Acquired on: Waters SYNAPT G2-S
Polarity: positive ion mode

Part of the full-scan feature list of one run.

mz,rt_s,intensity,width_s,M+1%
302.290,812,4.2e2,37,-
401.679,812,3.9e2,4,-
391.038,812,5.8e2,39,-
278.193,812,5.5e2,3,-
290.707,812,4.3e2,10,-
364.175,812,5.8e2,17,-
161.048,812,5.6e2,13,-
428.832,812,4.5e2,2,-
214.149,812,4.4e2,34,-
472.382,812,3.9e2,1,-
209.151,813,3.8e2,5,-
219.007,813,7.7e2,14,-
472.390,813,6.5e2,6,-
213.089,813,5.8e2,34,-
385.250,813,4.7e2,9,-
344.623,813,4.3e2,12,-
187.627,813,6.2e2,8,-
415.680,813,4.1e2,9,-
385.790,814,7.5e2,5,-
329.265,814,4.7e2,10,-
470.331,816,7.8e2,9,-
291.717,816,5.3e2,23,-
313.237,816,4.7e2,10,54
367.226,817,6.3e2,3,-
347.166,817,4.6e2,8,-
415.686,819,4.5e2,5,55
282.144,819,4.3e2,17,-
406.136,819,4.2e2,12,-
401.332,819,3.8e2,8,-
410.262,820,4.5e2,5,-
344.272,820,4.1e2,3,-
336.991,820,4.1e2,13,-
342.215,820,3.9e2,6,-
315.929,822,5.4e2,8,-
373.315,822,5.0e2,3,-
343.612,822,4.6e2,6,-
334.758,822,4.3e2,11,-
387.311,822,7.6e2,3,-
227.156,822,6.8e2,4,-
344.293,822,5.5e2,5,-
178.054,822,5.0e2,9,-
232.043,822,4.2e2,4,-
239.013,822,3.9e2,26,-
401.336,822,5.3e2,6,-
276.276,822,5.0e2,7,-
344.265,822,4.8e2,2,-
372.982,823,7.0e2,10,-
238.017,823,5.3e2,5,-
334.167,823,4.4e2,17,-
398.307,823,4.3e2,7,-
365.792,823,4.3e2,2,-
257.875,823,3.9e2,13,-
430.359,823,4.6e2,3,-
251.064,823,3.9e2,19,-
387.317,823,5.3e2,2,-
472.391,823,4.9e2,4,86
356.274,823,4.0e2,24,-
471.329,823,3.9e2,9,-
429.694,823,3.8e2,3,-
279.708,823,3.8e2,9,-
232.046,824,5.8e2,4,-
300.572,824,4.8e2,5,-
450.351,824,4.6e2,3,-
386.292,824,4.1e2,8,-
322.750,825,6.7e2,4,-
270.197,825,6.5e2,15,-
344.275,825,4.1e2,4,-
334.164,825,4.1e2,10,-
364.270,826,6.2e2,4,-
227.160,826,6.1e2,8,-
342.755,826,7.2e2,9,-
299.170,826,5.0e2,11,-
213.092,826,6.8e2,8,-
381.200,826,6.1e2,8,-
201.070,826,4.6e2,7,-
325.183,826,4.3e2,3,-
92.999,826,4.0e2,14,-
272.225,827,5.6e2,11,-
62.990,827,4.8e2,8,-
428.289,827,4.0e2,28,-
372.986,827,3.8e2,7,-
259.251,829,4.0e2,20,-
344.293,830,7.9e2,8,-
251.026,830,4.8e2,8,-
399.317,831,4.8e2,6,-
171.155,831,4.2e2,6,-
107.014,831,3.9e2,16,-
387.311,831,3.8e2,9,-
372.307,832,4.8e2,7,-
237.057,833,7.3e2,8,-
79.054,833,6.4e2,11,-
387.331,833,7.7e2,9,-
513.362,833,5.0e2,3,-
450.352,833,4.8e2,8,-
301.247,833,4.1e2,4,-
472.388,834,5.3e2,13,-
322.754,834,4.8e2,12,-
291.714,834,5.5e2,7,-
333.748,834,4.7e2,25,-
401.341,836,7.0e2,13,-
